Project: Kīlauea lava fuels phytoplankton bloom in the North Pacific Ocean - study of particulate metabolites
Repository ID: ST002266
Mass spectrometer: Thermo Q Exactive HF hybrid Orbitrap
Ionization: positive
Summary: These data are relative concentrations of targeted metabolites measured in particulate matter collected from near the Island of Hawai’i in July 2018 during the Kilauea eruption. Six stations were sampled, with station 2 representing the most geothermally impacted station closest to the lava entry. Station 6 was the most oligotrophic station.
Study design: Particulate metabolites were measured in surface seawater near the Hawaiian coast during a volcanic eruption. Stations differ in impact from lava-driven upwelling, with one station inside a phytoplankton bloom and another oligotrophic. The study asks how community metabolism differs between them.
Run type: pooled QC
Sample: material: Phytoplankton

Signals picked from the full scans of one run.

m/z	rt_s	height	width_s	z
172.133	234	2.2e5	8	1
99.014	234	7.0e4	9	-
98.985	234	5.3e4	19	-
157.086	234	3.8e4	2	-
217.191	235	4.8e4	8	-
109.102	235	1.3e5	10	-
213.283	235	3.5e4	20	-
146.060	235	3.8e4	4	-
170.118	236	6.2e5	3	1
142.123	236	2.3e5	3	1
233.186	236	2.3e5	3	1
124.112	236	1.3e5	3	-
210.110	236	9.6e4	3	-
171.102	236	3.1e4	7	-
188.128	236	4.0e5	3	1
157.086	237	3.7e4	2	-
222.620	237	4.7e4	11	-
130.159	237	3.7e4	11	-
120.024	237	6.1e5	2	-
111.538	238	3.4e4	2	-
157.086	238	4.1e4	3	-
111.522	239	5.3e4	10	-
227.148	239	7.3e4	5	-
157.086	241	4.0e4	2	-
120.024	242	5.9e5	4	1
157.086	242	4.2e4	4	-
171.101	242	3.1e4	2	-
214.115	243	3.2e4	24	-
212.118	243	7.3e4	4	-
111.021	245	5.1e5	7	-
174.149	246	3.1e4	2	-
120.024	246	5.8e5	4	-
103.532	246	3.1e4	2	-
111.538	247	3.5e4	4	-
157.086	247	3.4e4	3	-
459.280	248	6.7e4	3	-
182.067	248	4.2e4	3	-
476.307	249	5.9e5	3	1
99.014	249	5.3e4	12	-
504.338	249	3.7e4	2	-
119.086	249	3.5e4	4	-
279.170	249	4.8e4	4	-
481.262	249	3.3e4	3	-
111.522	250	5.9e4	4	-
157.086	251	3.7e4	3	-
171.102	253	3.1e4	5	-
90.507	253	3.4e4	52	-
373.245	253	3.1e4	3	-
490.286	253	7.8e4	2	-
348.933	253	3.6e4	61	-
119.086	253	3.0e4	4	-
188.563	254	1.9e5	6	-
111.538	254	4.2e4	3	-
158.003	255	7.3e5	2	-
137.988	255	4.2e5	387	-
349.224	255	1.1e5	3	-
110.055	255	3.2e4	67	-
120.024	255	5.5e5	1	-
157.086	255	3.2e4	2	-
382.150	255	8.5e4	2	-
405.135	255	8.4e4	3	-
467.106	255	3.7e4	2	-
120.024	256	5.4e5	4	-
252.080	256	9.1e4	3	-
153.055	256	5.5e4	7	-
123.046	256	5.1e4	21	-
156.991	257	2.3e5	5	-
171.101	257	3.0e4	2	-
157.086	257	4.1e4	6	-
111.538	257	3.7e4	6	-
99.014	258	6.7e4	9	-
111.021	258	5.5e5	7	-
158.003	259	7.3e5	25	-
188.563	259	1.8e5	2	-
103.956	259	7.9e5	4	-
123.965	259	5.8e5	4	-
156.991	259	2.6e5	1	-
145.979	259	2.2e5	5	-
189.980	259	1.2e5	17	-
147.977	259	1.1e5	5	-
216.096	259	1.0e5	24	-
222.619	259	5.9e4	18	-
191.978	259	5.5e4	15	-
111.522	259	5.3e4	3	-
105.954	260	3.3e5	3	-
218.157	260	4.8e4	19	-
135.992	260	4.2e4	12	-
171.101	260	3.8e4	2	-
176.992	260	5.3e4	140	-
158.998	260	3.9e4	7	-
145.434	260	3.5e4	6	-
214.064	260	3.2e4	15	-
120.024	260	5.3e5	4	-
122.970	260	3.1e4	3	-
111.522	261	5.7e4	4	-
119.086	261	3.7e4	5	-
151.096	261	5.0e4	187	-
173.960	261	3.3e4	15	-
188.563	261	1.8e5	4	-
111.538	262	3.9e4	5	-
